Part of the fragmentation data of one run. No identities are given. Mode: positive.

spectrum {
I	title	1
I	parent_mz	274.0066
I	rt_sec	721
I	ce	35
[185.987, 5]
[207.928, 4]
[228.089, 16]
[232.960, 100]
[246.162, 7]
[250.876, 9]
[255.323, 10]
[256.131, 17]
[264.975, 3]
}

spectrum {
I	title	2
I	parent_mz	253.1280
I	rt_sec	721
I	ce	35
[84.956, 6]
[97.027, 7]
[105.039, 4]
[106.921, 4]
[127.147, 27]
[145.037, 34]
[146.971, 6]
[157.035, 10]
[163.015, 100]
[163.813, 3]
[165.128, 5]
[169.126, 17]
[177.110, 6]
[183.211, 6]
[193.035, 7]
[197.207, 30]
[199.227, 13]
[203.036, 4]
[207.117, 77]
[208.154, 66]
[209.051, 10]
[212.174, 20]
[221.123, 42]
[222.112, 7]
[225.156, 32]
[226.091, 3]
[229.932, 3]
[235.130, 70]
[236.829, 37]
[240.103, 4]
[243.728, 5]
}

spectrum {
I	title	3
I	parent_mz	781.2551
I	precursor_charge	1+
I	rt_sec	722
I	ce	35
[324.016, 21]
[364.891, 19]
[379.252, 26]
[484.972, 29]
[499.195, 100]
[502.498, 28]
[516.125, 8]
[605.787, 10]
[609.167, 10]
[639.418, 23]
[648.340, 24]
[653.563, 43]
[664.337, 15]
[698.579, 42]
[707.276, 13]
[745.289, 13]
[763.182, 51]
}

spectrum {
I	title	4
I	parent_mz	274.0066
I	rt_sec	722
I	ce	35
[185.978, 5]
[208.187, 10]
[228.079, 16]
[231.082, 3]
[232.952, 100]
[246.221, 8]
[250.966, 14]
[255.258, 14]
[256.120, 16]
}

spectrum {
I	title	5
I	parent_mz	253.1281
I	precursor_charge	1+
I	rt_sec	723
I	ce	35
[95.111, 6]
[119.023, 7]
[127.077, 14]
[129.084, 3]
[135.048, 6]
[136.108, 9]
[145.041, 64]
[151.152, 14]
[152.161, 4]
[155.126, 4]
[163.045, 100]
[169.154, 10]
[174.858, 4]
[177.805, 10]
[184.961, 4]
[193.119, 10]
[197.133, 33]
[199.034, 24]
[200.195, 6]
[207.078, 60]
[208.081, 72]
[209.031, 19]
[211.136, 15]
[212.118, 30]
[217.025, 37]
[221.063, 31]
[225.153, 39]
[228.856, 5]
[229.761, 17]
[233.157, 4]
[235.045, 69]
[236.021, 22]
[236.989, 40]
[238.112, 8]
[244.060, 14]
[244.750, 5]
}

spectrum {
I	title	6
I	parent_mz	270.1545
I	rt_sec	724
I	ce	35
[155.160, 4]
[181.942, 6]
[226.009, 6]
[229.203, 3]
[242.066, 7]
[247.159, 3]
[252.801, 100]
[261.202, 6]
}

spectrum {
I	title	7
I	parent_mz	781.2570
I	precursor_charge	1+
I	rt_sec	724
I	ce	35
[302.057, 55]
[325.051, 36]
[365.022, 25]
[399.909, 23]
[467.079, 78]
[516.920, 23]
[545.002, 55]
[552.398, 45]
[558.947, 21]
[594.125, 60]
[604.132, 75]
[619.343, 60]
[630.461, 35]
[637.709, 59]
[648.475, 89]
[650.206, 21]
[651.089, 37]
[652.406, 47]
[673.141, 33]
[695.469, 22]
[697.722, 83]
[698.444, 53]
[745.258, 15]
[760.592, 100]
[763.425, 44]
}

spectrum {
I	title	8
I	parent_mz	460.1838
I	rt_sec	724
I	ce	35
[191.074, 12]
[208.100, 100]
[344.922, 4]
[416.226, 17]
}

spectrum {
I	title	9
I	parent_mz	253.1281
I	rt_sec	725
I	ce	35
[91.077, 100]
[97.003, 3]
[127.047, 15]
[136.117, 5]
[145.077, 25]
[150.984, 14]
[157.104, 4]
[162.967, 63]
[168.989, 11]
[175.207, 4]
[193.045, 6]
[195.012, 4]
[197.223, 14]
[199.130, 13]
[207.223, 30]
[208.165, 53]
[208.971, 6]
[211.129, 8]
[212.019, 10]
[217.194, 24]
[221.019, 15]
[225.119, 26]
[235.070, 47]
[236.142, 17]
[237.086, 27]
[244.298, 5]
}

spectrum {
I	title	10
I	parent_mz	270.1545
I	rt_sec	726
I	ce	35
[155.090, 6]
[182.007, 6]
[225.813, 6]
[229.185, 3]
[241.859, 9]
[252.968, 100]
[261.036, 6]
}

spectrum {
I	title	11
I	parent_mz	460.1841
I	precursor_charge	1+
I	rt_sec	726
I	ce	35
[191.054, 15]
[208.102, 100]
[414.855, 4]
[416.133, 24]
}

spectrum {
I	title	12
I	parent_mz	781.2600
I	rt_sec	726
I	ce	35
[363.155, 6]
[390.016, 18]
[393.813, 15]
[433.129, 6]
[437.223, 9]
[504.108, 3]
[528.663, 7]
[571.327, 8]
[588.809, 5]
[595.125, 7]
[601.614, 14]
[609.679, 11]
[649.554, 18]
[655.276, 24]
[662.297, 8]
[695.444, 21]
[697.930, 67]
[734.226, 24]
[736.509, 8]
[763.182, 36]
[764.203, 15]
[765.503, 100]
}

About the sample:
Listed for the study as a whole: Allium tuberosum, Allium fistulosum x Allium tuberosum, Allium fistulosum, blank sample
MS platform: LTQ-FT (Thermo Fisher Scientific)
Sample: organism: Allium tuberosum; tissue: leaf; cultivar: Kinumidori
Title: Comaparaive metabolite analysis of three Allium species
